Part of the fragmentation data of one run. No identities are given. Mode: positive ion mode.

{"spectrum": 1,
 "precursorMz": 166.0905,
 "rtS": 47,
 "MZ": [120.082, 166.088, 121.085, 149.060, 103.057, 131.054, 108.055, 132.055, 93.076],
 "I": [10000, 9863, 1171, 1168, 330, 292, 235, 213, 207]}

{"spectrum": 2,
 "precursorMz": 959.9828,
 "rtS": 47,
 "MZ": [959.979, 825.147, 695.825, 316.029, 958.021, 242.105, 306.862, 490.064, 899.936, 466.078],
 "I": [10000, 1754, 1718, 1528, 1510, 1396, 1377, 1321, 1245, 1207]}

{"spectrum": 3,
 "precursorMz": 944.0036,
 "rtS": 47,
 "MZ": [436.975, 576.959, 324.040, 530.200, 866.349, 203.051, 498.837, 537.666, 626.837, 381.930],
 "I": [10000, 9897, 6973, 6973, 6669, 6261, 6061, 5960, 5757, 5657]}

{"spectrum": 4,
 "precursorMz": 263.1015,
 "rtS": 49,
 "MZ": [232.080, 122.073, 164.024, 199.096, 222.060, 233.086, 231.077, 134.024, 158.076, 234.836],
 "I": [10000, 5608, 4018, 3933, 3558, 3558, 3265, 3138, 3055, 2972]}

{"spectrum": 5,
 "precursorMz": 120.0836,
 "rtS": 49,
 "MZ": [120.082, 103.057],
 "I": [10000, 1565]}

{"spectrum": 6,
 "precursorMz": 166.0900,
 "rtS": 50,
 "MZ": [120.081, 166.087, 107.050, 120.061, 131.051, 103.057, 121.083, 149.053, 147.047],
 "I": [10000, 6743, 495, 468, 468, 403, 354, 310, 299]}

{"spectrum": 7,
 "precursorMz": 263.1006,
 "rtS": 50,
 "MZ": [152.068, 189.079, 199.121, 233.075, 222.046, 231.083],
 "I": [10000, 8586, 7452, 5849, 5661, 5188]}

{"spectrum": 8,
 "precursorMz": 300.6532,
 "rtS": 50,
 "MZ": [221.063, 186.095, 176.080, 263.153, 110.056, 185.084, 204.091, 187.096, 222.080, 258.875],
 "I": [10000, 5103, 4722, 4167, 3818, 3369, 3333, 3264, 3125, 3125]}

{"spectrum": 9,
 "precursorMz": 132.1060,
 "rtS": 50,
 "MZ": [132.106, 86.102, 87.094, 79.005, 113.963],
 "I": [10000, 4854, 3311, 2563, 1746]}

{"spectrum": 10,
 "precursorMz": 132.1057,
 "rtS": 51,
 "MZ": [132.105, 86.097, 113.962, 117.060, 97.078],
 "I": [10000, 3853, 947, 650, 316]}

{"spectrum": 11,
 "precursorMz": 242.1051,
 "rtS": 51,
 "MZ": [213.015, 225.110, 226.163],
 "I": [10000, 9856, 8143]}

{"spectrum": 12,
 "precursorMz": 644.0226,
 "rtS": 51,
 "MZ": [464.138, 583.018, 547.085, 287.936, 601.275, 606.185, 537.012, 622.898, 499.090, 642.497],
 "I": [10000, 8131, 7475, 6594, 6487, 6263, 5937, 5387, 4947, 3518]}

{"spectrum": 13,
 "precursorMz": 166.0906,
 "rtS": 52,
 "MZ": [166.088, 120.081, 121.090, 149.071, 103.053, 94.073, 103.069, 131.049, 121.972, 81.067],
 "I": [10000, 9805, 1377, 1237, 1135, 893, 660, 623, 558, 205]}

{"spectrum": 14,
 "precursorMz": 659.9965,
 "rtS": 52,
 "MZ": [659.989, 249.066, 350.114, 353.945, 627.023, 250.061, 362.968, 589.051, 411.090, 453.153],
 "I": [10000, 8838, 3611, 3113, 3113, 2739, 2490, 2117, 2075, 2075]}

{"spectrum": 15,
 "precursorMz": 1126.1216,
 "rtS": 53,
 "MZ": [205.097, 188.072, 922.012, 206.102, 923.017, 189.074, 170.062, 146.061, 249.068, 207.111],
 "I": [10000, 4990, 3616, 1049, 875, 829, 403, 391, 311, 241]}

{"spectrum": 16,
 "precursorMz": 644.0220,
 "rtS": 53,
 "MZ": [644.013, 227.074, 337.107, 188.062, 175.115, 359.020, 402.041, 341.045, 206.090, 526.223],
 "I": [10000, 1039, 836, 707, 675, 643, 536, 504, 439, 247]}

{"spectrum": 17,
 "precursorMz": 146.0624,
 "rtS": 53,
 "MZ": [130.051, 118.063, 119.068, 100.119, 128.020],
 "I": [10000, 9575, 2017, 1932, 1620]}

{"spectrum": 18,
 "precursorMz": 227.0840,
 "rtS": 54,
 "MZ": [184.982, 126.051, 209.162, 209.979, 96.012, 161.962, 180.069, 167.952],
 "I": [10000, 8849, 8391, 8274, 6900, 5749, 5517, 2184]}

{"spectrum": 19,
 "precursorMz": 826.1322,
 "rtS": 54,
 "MZ": [622.028, 205.099, 188.073, 623.033, 540.003, 189.075, 475.989, 351.969, 228.084, 332.010],
 "I": [10000, 4050, 1584, 1104, 978, 352, 337, 238, 232, 230]}

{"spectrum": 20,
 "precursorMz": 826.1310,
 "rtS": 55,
 "MZ": [622.032, 188.073, 205.101, 623.028, 206.098, 477.993, 540.006, 624.039, 189.077, 269.926],
 "I": [10000, 2275, 2135, 1858, 754, 672, 552, 493, 395, 345]}

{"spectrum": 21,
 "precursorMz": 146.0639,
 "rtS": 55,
 "MZ": [118.068, 119.071, 128.950],
 "I": [10000, 5072, 3781]}

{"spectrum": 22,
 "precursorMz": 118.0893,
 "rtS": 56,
 "MZ": [118.086, 107.522],
 "I": [10000, 847]}

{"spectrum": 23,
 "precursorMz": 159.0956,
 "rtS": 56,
 "MZ": [141.963, 132.082, 129.982, 113.956, 97.963, 142.070, 90.942, 131.969, 132.022],
 "I": [10000, 7420, 5482, 4643, 4580, 4451, 3482, 3482, 774]}

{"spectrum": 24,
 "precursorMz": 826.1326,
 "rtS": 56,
 "MZ": [622.032, 188.072, 205.099, 623.033, 624.047, 540.005, 189.077, 621.955, 558.034, 476.000],
 "I": [10000, 2715, 1814, 1274, 548, 523, 446, 430, 398, 391]}

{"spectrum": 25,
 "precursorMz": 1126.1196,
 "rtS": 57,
 "MZ": [205.099, 188.074, 922.007, 206.101, 923.014, 189.072, 924.001, 813.522, 1027.108, 206.074],
 "I": [10000, 7368, 4399, 2435, 1517, 565, 488, 321, 321, 308]}

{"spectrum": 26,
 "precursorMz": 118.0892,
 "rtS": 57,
 "MZ": [118.086, 118.065, 118.125, 118.107],
 "I": [10000, 2688, 1489, 1422]}

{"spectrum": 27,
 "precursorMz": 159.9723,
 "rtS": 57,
 "MZ": [141.959, 133.092, 112.954],
 "I": [10000, 6987, 3142]}

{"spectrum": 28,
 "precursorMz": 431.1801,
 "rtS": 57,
 "MZ": [227.078, 341.235, 188.072, 279.976, 211.056, 249.060, 348.030, 228.090, 191.010, 206.103],
 "I": [10000, 1886, 1873, 1547, 1205, 1050, 979, 936, 809, 596]}

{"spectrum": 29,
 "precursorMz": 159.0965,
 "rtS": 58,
 "MZ": [159.093, 97.972, 130.088, 141.953, 113.975, 141.091, 112.042, 139.123, 141.138, 96.975],
 "I": [10000, 1072, 922, 903, 677, 668, 649, 612, 301, 141]}

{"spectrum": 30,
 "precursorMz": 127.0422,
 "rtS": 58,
 "MZ": [127.040, 110.013],
 "I": [10000, 590]}

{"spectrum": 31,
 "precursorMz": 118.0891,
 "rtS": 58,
 "MZ": [118.089, 118.068, 118.030, 118.121],
 "I": [10000, 2639, 1320, 561]}

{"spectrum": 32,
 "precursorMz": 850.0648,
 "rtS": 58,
 "MZ": [808.002, 850.068, 675.983, 227.074, 805.462, 623.179, 655.974, 433.176, 198.089, 389.987],
 "I": [10000, 3296, 1747, 1636, 1326, 1313, 1263, 1115, 867, 818]}

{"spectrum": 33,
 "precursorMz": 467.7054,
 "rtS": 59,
 "MZ": [458.688, 459.190, 263.146, 439.212, 246.115, 168.078, 379.169, 421.185, 459.692, 203.126],
 "I": [10000, 5874, 4099, 2050, 2003, 1875, 1459, 1265, 1265, 1108]}

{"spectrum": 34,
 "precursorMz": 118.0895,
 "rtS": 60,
 "MZ": [118.089, 99.044],
 "I": [10000, 2413]}

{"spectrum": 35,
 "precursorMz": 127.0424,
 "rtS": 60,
 "MZ": [127.040, 108.051, 109.058],
 "I": [10000, 2410, 1884]}

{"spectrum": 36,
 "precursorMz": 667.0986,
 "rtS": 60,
 "MZ": [622.034, 623.032, 288.965, 600.297, 571.104, 624.021, 287.951, 228.911, 413.987, 393.986],
 "I": [10000, 3633, 1323, 1199, 1124, 1111, 1024, 849, 824, 812]}

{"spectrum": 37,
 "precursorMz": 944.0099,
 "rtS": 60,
 "MZ": [205.095, 644.017, 227.074, 384.975, 483.975, 317.001, 469.139, 182.033, 245.868, 432.995],
 "I": [10000, 9446, 6875, 5905, 5833, 5348, 5071, 4792, 4792, 4723]}

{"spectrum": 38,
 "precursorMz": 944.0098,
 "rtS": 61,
 "MZ": [943.998, 358.001, 241.035, 693.244, 753.178, 613.031, 648.995, 652.883, 583.267, 227.078],
 "I": [10000, 1852, 1575, 1558, 1367, 1315, 1315, 1281, 1159, 1107]}

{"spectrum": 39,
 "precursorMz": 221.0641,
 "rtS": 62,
 "MZ": [186.097, 185.086, 135.045, 160.060, 172.040],
 "I": [10000, 7703, 7154, 6697, 5505]}

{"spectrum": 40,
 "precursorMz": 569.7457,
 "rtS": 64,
 "MZ": [458.696, 176.093, 468.663, 407.190, 468.204, 263.155, 231.991, 479.183, 158.057, 205.104],
 "I": [10000, 3665, 2791, 2482, 2317, 2294, 2269, 2128, 2057, 2057]}

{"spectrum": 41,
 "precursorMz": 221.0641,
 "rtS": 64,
 "MZ": [221.066, 202.111, 186.088, 216.986],
 "I": [10000, 3613, 2500, 2198]}

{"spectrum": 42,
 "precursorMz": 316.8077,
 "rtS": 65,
 "MZ": [160.046, 176.093, 315.154, 263.156, 98.061, 162.048, 311.819, 162.036, 292.131, 152.033],
 "I": [10000, 6392, 1589, 1318, 1309, 1265, 1265, 1254, 1232, 1189]}

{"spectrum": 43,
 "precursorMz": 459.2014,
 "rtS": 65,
 "MZ": [186.088, 459.198, 439.207, 176.094, 263.144, 349.153, 379.673, 452.662, 158.076, 357.006],
 "I": [10000, 9580, 6665, 6396, 5288, 3716, 3447, 3064, 3027, 3027]}

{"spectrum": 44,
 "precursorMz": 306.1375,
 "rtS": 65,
 "MZ": [160.044, 176.095, 186.096, 263.153, 158.115, 161.049, 114.039, 158.082, 304.137, 144.073],
 "I": [10000, 4292, 2490, 2324, 2214, 2173, 1870, 1624, 1527, 1321]}

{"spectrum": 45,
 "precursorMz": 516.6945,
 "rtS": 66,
 "MZ": [459.679, 263.143, 458.686, 379.164, 459.187, 450.185, 176.120, 468.199, 176.092, 188.072],
 "I": [10000, 9189, 9189, 5386, 5225, 4858, 4736, 4534, 4211, 4048]}

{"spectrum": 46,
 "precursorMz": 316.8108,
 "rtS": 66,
 "MZ": [160.046, 176.095, 263.148, 316.807, 299.131, 221.126, 220.043, 264.147, 246.121, 99.049],
 "I": [10000, 6641, 3330, 2732, 2008, 1766, 1186, 1135, 1114, 1068]}

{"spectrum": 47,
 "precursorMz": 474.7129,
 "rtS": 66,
 "MZ": [458.690, 263.142, 176.098, 459.195, 439.204, 459.690, 320.144, 246.126, 204.106, 218.099],
 "I": [10000, 5264, 3784, 3772, 3430, 3267, 3215, 2722, 2583, 2076]}

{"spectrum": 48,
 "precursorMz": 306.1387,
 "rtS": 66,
 "MZ": [160.043, 246.116, 176.088, 221.131, 114.042, 263.151, 149.962, 140.071, 186.082, 110.067],
 "I": [10000, 9473, 6470, 4426, 3762, 3464, 2776, 2500, 2247, 1973]}

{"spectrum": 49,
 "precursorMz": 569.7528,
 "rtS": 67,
 "MZ": [458.692, 263.144, 459.700, 176.092, 438.226, 330.133, 176.054, 229.095, 407.187, 467.695],
 "I": [10000, 3481, 2308, 1978, 1293, 1180, 1015, 933, 917, 887]}

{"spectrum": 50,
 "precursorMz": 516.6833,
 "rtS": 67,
 "MZ": [458.702, 459.199, 263.150, 438.218, 205.107, 467.702, 468.204, 217.096, 458.224, 469.210],
 "I": [10000, 7446, 5132, 2406, 1818, 1550, 1498, 1412, 1326, 1262]}

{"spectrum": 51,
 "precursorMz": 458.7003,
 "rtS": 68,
 "MZ": [176.092, 263.143, 246.121, 421.194, 379.169, 229.090, 321.139, 438.201, 269.086, 396.175],
 "I": [10000, 4635, 3212, 3182, 2537, 2420, 2273, 2230, 2068, 2068]}

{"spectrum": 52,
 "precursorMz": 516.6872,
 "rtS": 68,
 "MZ": [458.690, 263.145, 459.691, 176.092, 459.194, 186.092, 438.219, 467.700, 407.194, 310.142],
 "I": [10000, 5947, 4829, 4524, 4407, 1903, 1750, 1504, 1387, 1316]}

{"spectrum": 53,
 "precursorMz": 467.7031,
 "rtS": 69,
 "MZ": [458.689, 459.190, 176.092, 263.147, 459.690, 186.088, 438.207, 320.133, 379.170, 246.122],
 "I": [10000, 5039, 3345, 3008, 1758, 1196, 1118, 1006, 991, 934]}

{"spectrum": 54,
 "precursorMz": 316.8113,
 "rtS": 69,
 "MZ": [176.097, 263.153, 160.039, 246.127, 221.124, 114.032, 204.100, 162.043, 176.073, 161.049],
 "I": [10000, 8599, 6704, 4460, 3889, 2715, 2563, 2219, 2069, 1832]}

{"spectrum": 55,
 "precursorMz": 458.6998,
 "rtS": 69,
 "MZ": [458.700, 246.109, 246.127, 188.067, 176.083, 263.148, 186.064, 176.098, 219.096, 86.054],
 "I": [10000, 3650, 2952, 2756, 2622, 2485, 2350, 2311, 2252, 1709]}

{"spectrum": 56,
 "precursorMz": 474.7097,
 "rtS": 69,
 "MZ": [458.694, 459.187, 176.095, 263.148, 379.183, 246.117, 379.153, 204.107, 205.104, 353.165],
 "I": [10000, 8540, 4712, 3870, 2676, 2367, 2185, 2153, 1696, 1696]}

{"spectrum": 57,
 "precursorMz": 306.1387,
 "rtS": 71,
 "MZ": [160.045, 114.039, 176.093, 246.121, 263.141, 161.047, 299.134, 205.100, 217.074, 144.079],
 "I": [10000, 4973, 4570, 3113, 2839, 2396, 2135, 1693, 1615, 1602]}

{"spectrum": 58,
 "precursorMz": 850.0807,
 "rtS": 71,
 "MZ": [807.995, 809.002, 850.085, 676.985, 675.956, 662.549, 545.113, 175.989, 542.803, 252.064],
 "I": [10000, 4036, 2280, 2192, 2062, 2018, 1820, 1798, 1798, 1732]}

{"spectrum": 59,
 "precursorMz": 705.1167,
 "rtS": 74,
 "MZ": [84.080, 359.009, 556.738, 278.876, 329.160, 188.069, 158.082, 609.677, 459.175, 622.033],
 "I": [10000, 2487, 2306, 2280, 2253, 2228, 2098, 2073, 1840, 1787]}

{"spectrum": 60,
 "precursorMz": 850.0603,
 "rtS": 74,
 "MZ": [808.000, 850.055, 227.083, 374.899, 735.986, 359.074, 544.962, 225.082, 316.807, 774.507],
 "I": [10000, 3835, 2197, 1956, 1732, 1545, 1545, 1527, 1489, 1396]}

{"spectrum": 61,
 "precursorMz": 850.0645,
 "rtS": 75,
 "MZ": [808.002, 809.005, 319.092, 290.013, 748.189, 492.156, 676.981, 249.929, 369.930, 807.942],
 "I": [10000, 1935, 1517, 1316, 1285, 1238, 1192, 1161, 1146, 1115]}

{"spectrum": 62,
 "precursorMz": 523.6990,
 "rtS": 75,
 "MZ": [458.699, 176.093, 459.193, 474.710, 438.205, 320.137, 218.099, 460.185, 263.153, 246.119],
 "I": [10000, 5176, 4753, 2893, 2006, 1788, 1642, 1642, 1526, 1309]}

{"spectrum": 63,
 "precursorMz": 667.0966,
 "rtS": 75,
 "MZ": [622.031, 623.024, 287.964, 438.216, 262.895, 478.673, 504.997, 274.940, 291.942, 351.950],
 "I": [10000, 3831, 1936, 1787, 1681, 1681, 1660, 1575, 1575, 1575]}

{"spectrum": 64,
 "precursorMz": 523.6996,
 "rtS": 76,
 "MZ": [458.686, 459.183, 475.209, 263.144, 160.043, 438.207, 176.094, 474.707, 246.122, 110.061],
 "I": [10000, 8188, 7388, 6611, 5625, 5093, 4692, 4133, 3467, 2639]}

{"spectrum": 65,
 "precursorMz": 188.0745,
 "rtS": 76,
 "MZ": [146.058, 118.067, 145.949],
 "I": [10000, 3381, 2347]}

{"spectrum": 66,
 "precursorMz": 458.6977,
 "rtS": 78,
 "MZ": [176.091, 186.086, 263.152, 246.122, 438.225, 176.144, 110.067, 193.948, 160.050, 204.097],
 "I": [10000, 8911, 2693, 2457, 2457, 2415, 2008, 1880, 1794, 1731]}

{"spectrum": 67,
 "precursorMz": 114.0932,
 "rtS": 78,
 "MZ": [114.093, 96.966],
 "I": [10000, 1223]}

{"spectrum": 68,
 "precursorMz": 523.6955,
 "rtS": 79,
 "MZ": [458.693, 459.686, 459.198, 246.122, 474.699, 221.124, 263.144, 475.693, 176.095, 302.129],
 "I": [10000, 4275, 3179, 2461, 1730, 1666, 1561, 1118, 1097, 1083]}

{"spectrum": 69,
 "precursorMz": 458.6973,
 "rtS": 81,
 "MZ": [330.123, 449.025, 379.179, 450.689, 176.089, 186.083, 142.926, 284.110, 264.157, 221.120],
 "I": [10000, 8022, 7602, 7128, 6708, 5927, 5749, 5450, 5210, 4911]}

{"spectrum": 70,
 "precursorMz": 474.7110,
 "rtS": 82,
 "MZ": [458.690, 263.146, 459.190, 176.092, 186.089, 459.695, 438.205, 474.709, 246.119, 221.121],
 "I": [10000, 6963, 5854, 5376, 4268, 2847, 2756, 2527, 2322, 1676]}

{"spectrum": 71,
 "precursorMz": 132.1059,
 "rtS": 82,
 "MZ": [86.097, 113.962, 87.112],
 "I": [10000, 2364, 2139]}

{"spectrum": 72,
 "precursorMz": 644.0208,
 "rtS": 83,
 "MZ": [644.015, 87.070, 345.932, 222.043, 445.092, 478.113, 407.190, 390.152, 583.293, 317.143],
 "I": [10000, 1677, 1431, 1250, 1053, 905, 888, 822, 806, 789]}

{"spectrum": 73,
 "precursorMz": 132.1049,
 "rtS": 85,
 "MZ": [132.102, 86.098, 112.023],
 "I": [10000, 2495, 963]}

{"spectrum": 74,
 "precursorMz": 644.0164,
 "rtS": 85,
 "MZ": [331.125, 390.161, 586.646, 317.052, 448.932, 356.980, 142.938, 303.143, 391.178, 416.814],
 "I": [10000, 8927, 8832, 7958, 7279, 7184, 6406, 5826, 5337, 4758]}

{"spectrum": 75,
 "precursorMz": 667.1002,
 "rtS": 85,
 "MZ": [622.020, 458.734, 458.689, 176.097, 285.955, 623.028, 478.002, 391.304, 357.006, 475.214],
 "I": [10000, 2505, 2266, 2192, 1855, 1807, 1783, 1638, 1591, 1591]}

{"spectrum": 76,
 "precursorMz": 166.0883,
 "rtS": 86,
 "MZ": [166.090, 103.055, 149.093, 156.959],
 "I": [10000, 4265, 2322, 1232]}

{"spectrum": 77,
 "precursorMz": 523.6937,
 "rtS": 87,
 "MZ": [474.703, 458.689, 459.193, 263.146, 475.202, 438.208, 176.094, 475.708, 246.117, 245.143],
 "I": [10000, 5957, 4504, 3708, 2554, 1710, 1547, 1204, 1011, 959]}

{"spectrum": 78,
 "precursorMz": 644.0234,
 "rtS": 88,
 "MZ": [458.704, 605.091, 229.096, 176.092, 592.794, 598.243],
 "I": [10000, 4134, 3765, 3518, 3456, 1666]}

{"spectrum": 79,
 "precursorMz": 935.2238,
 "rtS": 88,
 "MZ": [474.712, 475.204, 597.227, 475.722, 458.690, 263.156, 178.097, 263.134, 266.031, 596.306],
 "I": [10000, 4805, 4172, 3784, 2086, 1656, 1636, 1595, 1595, 1554]}

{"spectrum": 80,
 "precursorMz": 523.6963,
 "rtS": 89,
 "MZ": [474.700, 458.683, 475.201, 263.147, 475.703, 459.183, 459.702, 176.098, 302.126, 246.124],
 "I": [10000, 3843, 3472, 3186, 2661, 2145, 1782, 1420, 1049, 1026]}

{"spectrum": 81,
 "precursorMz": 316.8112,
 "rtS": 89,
 "MZ": [160.044, 176.092, 263.149, 246.122, 114.039, 221.123, 204.099, 186.088, 158.081, 99.046],
 "I": [10000, 7437, 4607, 4048, 3760, 2502, 1952, 1917, 1710, 1382]}

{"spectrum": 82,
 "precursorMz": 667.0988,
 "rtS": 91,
 "MZ": [622.031, 540.005, 623.040, 180.064, 491.993, 245.142, 403.105, 558.021, 342.122, 380.185],
 "I": [10000, 2347, 1967, 1901, 1703, 1653, 1471, 1388, 1355, 1339]}

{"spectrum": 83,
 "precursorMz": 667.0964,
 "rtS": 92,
 "MZ": [622.032, 478.005, 265.950, 623.042, 271.112, 263.154, 536.835, 221.123, 654.577, 208.926],
 "I": [10000, 2128, 1476, 1461, 1404, 1346, 1187, 1143, 1129, 1115]}

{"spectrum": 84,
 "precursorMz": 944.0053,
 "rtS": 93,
 "MZ": [386.882, 570.756, 300.826, 422.770, 270.054, 545.953, 690.016, 421.189, 371.865],
 "I": [10000, 8453, 8173, 8173, 7326, 7326, 6480, 6199, 5213]}

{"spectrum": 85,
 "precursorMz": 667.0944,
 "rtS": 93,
 "MZ": [622.020, 539.993, 139.035, 225.121, 541.022, 558.009, 623.025, 556.613, 483.098, 243.976],
 "I": [10000, 2656, 1479, 1372, 1337, 1212, 1123, 1088, 1052, 998]}

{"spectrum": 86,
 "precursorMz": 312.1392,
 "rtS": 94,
 "MZ": [160.044, 176.092, 263.148, 86.061, 177.095, 312.139, 161.045, 114.041, 158.086, 246.122],
 "I": [10000, 7437, 3274, 3086, 1460, 1439, 1096, 1086, 1000, 853]}

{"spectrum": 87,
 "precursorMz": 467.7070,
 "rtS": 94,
 "MZ": [458.695, 459.201, 263.147, 246.124, 459.689, 204.100, 438.199, 229.092, 176.099, 380.175],
 "I": [10000, 7983, 7891, 7319, 5210, 5151, 4248, 3765, 3132, 3071]}

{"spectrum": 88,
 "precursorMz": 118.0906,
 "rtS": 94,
 "MZ": [118.087, 118.068, 118.127, 116.840],
 "I": [10000, 2421, 2283, 434]}

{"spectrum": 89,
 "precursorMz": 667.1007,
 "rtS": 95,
 "MZ": [622.035, 632.809, 444.221, 351.957, 352.940, 386.799, 477.992, 540.004, 376.747, 455.977],
 "I": [10000, 1967, 1722, 1610, 1536, 1536, 1311, 1293, 1255, 1199]}

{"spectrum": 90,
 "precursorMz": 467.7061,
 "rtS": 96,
 "MZ": [459.189, 458.691, 176.090, 160.047, 186.087, 263.143, 460.699, 245.109, 201.094, 438.213],
 "I": [10000, 7373, 4099, 3015, 2949, 2517, 2386, 2147, 2125, 2104]}

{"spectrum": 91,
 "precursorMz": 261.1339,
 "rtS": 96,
 "MZ": [261.135, 146.046, 145.855],
 "I": [10000, 837, 296]}

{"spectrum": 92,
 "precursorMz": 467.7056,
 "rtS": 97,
 "MZ": [458.685, 459.183, 379.174, 176.089, 459.693, 460.213, 246.116, 186.088, 365.168, 263.149],
 "I": [10000, 4102, 4014, 3333, 3223, 3005, 2961, 2150, 2084, 2040]}

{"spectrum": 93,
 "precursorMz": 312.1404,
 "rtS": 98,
 "MZ": [160.044, 176.092, 263.147, 312.138, 161.045, 221.129, 292.140, 114.040, 229.102, 217.066],
 "I": [10000, 8408, 4150, 2524, 1938, 1611, 1478, 1444, 1395, 1367]}

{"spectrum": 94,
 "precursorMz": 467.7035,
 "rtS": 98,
 "MZ": [458.708, 176.093, 459.691, 459.214, 422.189, 246.121, 204.103, 409.391, 287.991, 380.190],
 "I": [10000, 7290, 6748, 6265, 2891, 2800, 2742, 2742, 2681, 2620]}

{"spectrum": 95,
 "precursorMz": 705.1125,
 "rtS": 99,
 "MZ": [84.082, 355.840, 552.878, 352.944, 513.048, 301.018, 459.188, 372.942, 580.125, 580.977],
 "I": [10000, 3547, 3418, 3162, 3162, 3035, 3035, 2864, 2693, 2693]}

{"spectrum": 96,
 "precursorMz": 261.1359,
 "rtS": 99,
 "MZ": [245.132, 144.949, 213.937, 244.019, 100.041],
 "I": [10000, 8860, 6858, 6764, 5714]}

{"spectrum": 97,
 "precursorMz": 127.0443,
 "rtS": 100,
 "MZ": [127.044, 126.439],
 "I": [10000, 1205]}

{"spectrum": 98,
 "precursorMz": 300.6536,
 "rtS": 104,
 "MZ": [176.089, 246.120, 265.147, 125.133, 204.104, 263.147, 266.995, 203.833, 299.120, 283.148],
 "I": [10000, 3008, 2350, 2120, 2035, 1920, 1548, 1519, 1519, 1146]}

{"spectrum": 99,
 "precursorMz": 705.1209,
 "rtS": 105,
 "MZ": [84.083, 195.086, 294.808, 602.041, 86.099, 262.890, 85.086, 221.119, 532.273, 315.091],
 "I": [10000, 1509, 1493, 1493, 1393, 1244, 1227, 1227, 1144, 1111]}

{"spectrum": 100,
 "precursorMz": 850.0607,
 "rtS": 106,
 "MZ": [807.998, 850.048, 809.021, 348.989, 694.026, 198.097, 288.004, 441.992, 449.729, 655.978],
 "I": [10000, 4819, 1666, 848, 829, 790, 790, 781, 743, 695]}

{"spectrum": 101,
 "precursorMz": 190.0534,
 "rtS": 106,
 "MZ": [190.050, 172.943, 172.038, 107.084, 130.174],
 "I": [10000, 3223, 2028, 1528, 500]}

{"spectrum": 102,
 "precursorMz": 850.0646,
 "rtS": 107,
 "MZ": [808.003, 850.059, 809.004, 319.947, 675.978, 431.949, 564.016, 735.023, 501.890, 809.241],
 "I": [10000, 4036, 3013, 1337, 1318, 1135, 1100, 943, 882, 716]}

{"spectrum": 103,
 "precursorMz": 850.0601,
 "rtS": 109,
 "MZ": [807.999, 675.983, 809.011, 563.968, 258.967, 635.987, 227.939, 543.959, 695.962, 334.926],
 "I": [10000, 1722, 1682, 1510, 1108, 916, 876, 846, 836, 806]}

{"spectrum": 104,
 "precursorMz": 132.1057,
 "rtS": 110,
 "MZ": [132.103, 86.102, 109.526],
 "I": [10000, 1957, 1224]}

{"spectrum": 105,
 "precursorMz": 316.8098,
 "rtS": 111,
 "MZ": [160.045, 114.038, 186.085, 263.147, 315.181, 177.097, 221.120, 203.060, 88.030, 277.103],
 "I": [10000, 4641, 4282, 4216, 3767, 3005, 2981, 2130, 2018, 1862]}

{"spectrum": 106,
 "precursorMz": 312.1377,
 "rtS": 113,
 "MZ": [160.044, 263.148, 176.094, 246.122, 186.087, 114.039, 299.129, 204.099, 162.044, 264.157],
 "I": [10000, 6299, 5737, 1672, 1410, 1346, 1005, 909, 904, 898]}

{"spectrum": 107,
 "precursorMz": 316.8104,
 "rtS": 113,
 "MZ": [176.097, 245.132, 111.076, 221.132, 176.073, 149.059, 112.074, 86.060, 98.063, 316.810],
 "I": [10000, 3672, 3311, 3247, 3181, 2952, 2688, 2590, 2590, 2427]}

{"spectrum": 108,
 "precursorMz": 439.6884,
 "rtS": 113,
 "MZ": [162.077, 430.681, 247.105, 103.041, 221.126, 164.933, 160.038, 190.110, 115.118, 194.089],
 "I": [10000, 5962, 4182, 2500, 2235, 2115, 2091, 2068, 1995, 1851]}

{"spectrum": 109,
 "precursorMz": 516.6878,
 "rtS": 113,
 "MZ": [263.149, 458.693, 176.087, 459.704, 459.188, 467.683, 438.216, 194.099, 335.121, 379.192],
 "I": [10000, 7837, 6665, 5225, 4502, 4260, 4158, 3298, 3127, 3127]}

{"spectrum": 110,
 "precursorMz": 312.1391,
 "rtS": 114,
 "MZ": [160.044, 263.147, 176.093, 91.056, 306.127, 158.083, 161.045, 221.123, 217.066, 246.123],
 "I": [10000, 8638, 5693, 2632, 2124, 1848, 1617, 1293, 1266, 1221]}

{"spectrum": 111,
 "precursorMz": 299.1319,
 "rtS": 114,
 "MZ": [160.043, 263.150, 114.041, 204.097, 132.082, 246.123, 286.113, 221.130, 220.046, 205.108],
 "I": [10000, 6035, 3301, 2825, 2119, 1837, 1271, 963, 914, 850]}

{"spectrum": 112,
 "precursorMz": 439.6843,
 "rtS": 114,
 "MZ": [162.077, 247.104, 221.126, 396.190, 144.067, 431.174, 263.146, 391.146, 430.654, 97.028],
 "I": [10000, 4626, 1996, 1514, 1353, 972, 862, 804, 789, 753]}

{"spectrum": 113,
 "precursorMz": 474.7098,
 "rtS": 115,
 "MZ": [458.686, 459.193, 320.132, 176.093, 176.068, 379.176, 263.147, 264.153, 221.134, 379.683],
 "I": [10000, 7725, 2394, 2262, 1777, 1556, 1483, 1381, 1337, 1160]}

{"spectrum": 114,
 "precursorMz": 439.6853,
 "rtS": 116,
 "MZ": [162.078, 247.103, 144.066, 221.123, 163.081, 396.195, 248.111, 409.158, 179.102, 205.077],
 "I": [10000, 9067, 3567, 3000, 1423, 1307, 1202, 1135, 1096, 1086]}

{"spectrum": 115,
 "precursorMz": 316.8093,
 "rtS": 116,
 "MZ": [160.047, 263.150, 186.087, 246.118, 316.805, 176.095, 310.794, 99.044, 308.148, 98.064],
 "I": [10000, 8540, 5010, 4917, 4150, 2971, 2842, 2747, 2598, 1943]}

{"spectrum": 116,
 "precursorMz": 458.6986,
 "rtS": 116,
 "MZ": [407.188, 263.142, 220.045, 246.127, 221.052, 168.104, 140.081, 378.787, 221.129, 320.123],
 "I": [10000, 6782, 4277, 3826, 3762, 3601, 3538, 3022, 2830, 2732]}

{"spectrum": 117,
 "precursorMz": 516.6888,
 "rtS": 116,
 "MZ": [458.686, 263.143, 160.042, 264.149, 246.117, 221.135, 407.184, 91.054, 459.708, 192.083],
 "I": [10000, 7651, 4636, 4512, 4075, 3472, 2932, 2474, 2454, 2412]}

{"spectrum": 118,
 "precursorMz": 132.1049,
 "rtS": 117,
 "MZ": [132.106, 86.097, 113.967, 100.016],
 "I": [10000, 7310, 3584, 1399]}

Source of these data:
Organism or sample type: Homo sapiens
Mass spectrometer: maXis
Preparation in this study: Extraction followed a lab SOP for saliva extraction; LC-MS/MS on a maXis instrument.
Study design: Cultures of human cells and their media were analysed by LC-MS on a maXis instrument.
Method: maXis
Material: cell culture
Title: Human cell cultures
